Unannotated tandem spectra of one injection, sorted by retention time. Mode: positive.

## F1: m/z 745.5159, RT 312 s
strong (>30%): 713.4866
medium (5-30%): 219.1769 633.3386 642.4154 713.5234 745.5112
weak (<5%): 179.1113 184.0730 220.1720

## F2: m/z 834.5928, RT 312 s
strong (>30%): 834.5871
medium (5-30%): 184.0718 492.4798 775.4746 776.5598 816.5865 816.6210
weak (<5%): 219.1762 510.4982 540.4747 600.5193 664.4681 689.4825 723.5347 772.5394 776.4949 816.5444 817.4904

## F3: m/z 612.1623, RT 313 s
strong (>30%): 281.0518 297.0827 355.0696 612.1647
medium (5-30%): 207.0316 223.0648 266.9997 299.0613 373.0826 595.1423
weak (<5%): 248.9866 265.0219 371.1006

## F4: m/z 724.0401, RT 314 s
strong (>30%): 540.4729 664.4654
medium (5-30%): 541.4777 665.4709 724.0411
weak (<5%): 146.9811 500.4896

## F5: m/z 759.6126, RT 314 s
strong (>30%): 701.5589
medium (5-30%): 184.0732

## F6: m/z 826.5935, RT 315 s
strong (>30%): 808.5814 826.5925
medium (5-30%): 184.0729

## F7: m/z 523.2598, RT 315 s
strong (>30%): 159.0795 523.2629
medium (5-30%): 107.0472 131.0878 159.0204 215.0878
weak (<5%): 115.0567 117.0730 129.0670 131.0461 141.0680 144.0549 145.0643 147.0801 253.1099 253.1201

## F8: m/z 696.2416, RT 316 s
strong (>30%): 100.1110 696.2417
medium (5-30%): 100.1384 101.1158 539.2726

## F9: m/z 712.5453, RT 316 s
strong (>30%): 184.0743 701.5572
medium (5-30%): 518.4830 540.4794 653.4722 664.4559 664.4789 702.5576
weak (<5%): 59.0629 146.9853 529.4586 667.4380 682.9954 701.5117

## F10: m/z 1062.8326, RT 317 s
strong (>30%): 701.5530 723.5363 1062.8306
medium (5-30%): 541.4774 664.4701 699.5215 699.5536 700.5405 702.5520 724.5341 725.5317 1002.5389
weak (<5%): 184.0813 723.5786 724.5640

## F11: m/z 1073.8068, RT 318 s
strong (>30%): 723.5385 1073.8138
medium (5-30%): 540.4863 664.4626
weak (<5%): 623.3591

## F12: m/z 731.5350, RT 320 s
strong (>30%): 111.0918 184.0735 696.5383 714.5531
medium (5-30%): 124.9972 185.0750 430.3762 516.4785 534.4840 540.4841 671.3190 671.4498 671.4737 672.4718 701.5607 713.4519 723.5295 723.5455

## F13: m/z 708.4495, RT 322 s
strong (>30%): 88.1139 621.3422
medium (5-30%): 88.0767 184.0710 567.4512 649.4903 691.3445
weak (<5%): 660.3862

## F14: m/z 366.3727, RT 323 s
strong (>30%): 88.1151 279.0949 366.3755
medium (5-30%): 100.1109 201.0466 223.1059 246.1106 282.1771 331.9504 349.1933
weak (<5%): 123.1202 151.0510

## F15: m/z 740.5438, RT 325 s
strong (>30%): 88.1144 184.0728 528.4583 652.4707 690.5632 711.5027 711.5422
medium (5-30%): 459.2503

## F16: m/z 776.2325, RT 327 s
strong (>30%): 355.0706 371.1025 776.2322
medium (5-30%): 223.0634 266.9995 281.0511 297.0833 341.0185 429.0886 445.1209 503.1071 519.1394 741.1949
weak (<5%): 147.0658 207.0333 221.0833 389.1118 415.0361

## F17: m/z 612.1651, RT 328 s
strong (>30%): 281.0520 297.0836 355.0692 371.0999 612.1681
medium (5-30%): 207.0337 223.0650 267.0023 299.0564 373.0758 595.1210 595.1539
weak (<5%): 147.0688 539.2817

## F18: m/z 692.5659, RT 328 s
strong (>30%): 184.0736 692.5652
medium (5-30%): 185.0770 186.0780
weak (<5%): 124.9998 187.0806 313.2691 581.2138 674.5462

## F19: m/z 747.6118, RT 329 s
strong (>30%): 184.0739 689.5616 747.6022

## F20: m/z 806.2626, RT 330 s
strong (>30%): 184.0739 806.2551
medium (5-30%): 124.9987 185.0774 372.1132 752.5504 777.5165

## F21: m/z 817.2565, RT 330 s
strong (>30%): 817.2548
medium (5-30%): 59.0624 730.5109 730.5414
weak (<5%): 59.0833 179.1006 219.1779 526.2881 752.5145 800.5225 804.5426

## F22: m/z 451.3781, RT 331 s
strong (>30%): 352.3567 451.3764
medium (5-30%): 57.0725 59.0626 85.1081 165.0918 177.0906 201.1276 209.1118 279.1873 293.2053 321.2335 367.1710 391.0728 391.3181 409.3228 416.2421 421.7666

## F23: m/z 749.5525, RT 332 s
strong (>30%): 749.5522
medium (5-30%): 566.4918 690.4824
weak (<5%): 184.0743 450.3033 502.3369 547.4661

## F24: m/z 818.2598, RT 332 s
strong (>30%): 730.5353 731.5306 818.2600
medium (5-30%): 184.0725 450.2984 583.3515 730.5643 752.5143 760.5638 806.4921
weak (<5%): 125.0022 179.1132 219.1731 787.0209 802.5289

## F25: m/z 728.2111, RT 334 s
strong (>30%): 184.0747
medium (5-30%): 125.0005 219.1808 666.4823
weak (<5%): 86.0980 710.5798

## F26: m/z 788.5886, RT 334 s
strong (>30%): 730.5377
medium (5-30%): 184.0746 788.5889

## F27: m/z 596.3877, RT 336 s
strong (>30%): 439.2039 495.2681 551.3306 596.3835
medium (5-30%): 383.1472 439.2433
weak (<5%): 327.0746 439.1812

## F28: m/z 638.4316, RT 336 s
strong (>30%): 621.3090 638.4335
medium (5-30%): 88.1134 509.1856 565.2553
weak (<5%): 223.0563 271.2091 279.1132 335.1729 433.1543 453.1114 453.1278

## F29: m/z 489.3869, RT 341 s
strong (>30%): 429.3718
medium (5-30%): 85.1034 131.0851 177.0933 179.1113 303.2272 373.3017
weak (<5%): 59.0635 83.0846 175.1470 221.1510 472.3431

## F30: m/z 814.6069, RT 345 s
strong (>30%): 756.5535
medium (5-30%): 184.0731 814.6056
weak (<5%): 631.4700 755.4601

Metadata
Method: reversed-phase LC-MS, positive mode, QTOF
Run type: pooled QC
Title: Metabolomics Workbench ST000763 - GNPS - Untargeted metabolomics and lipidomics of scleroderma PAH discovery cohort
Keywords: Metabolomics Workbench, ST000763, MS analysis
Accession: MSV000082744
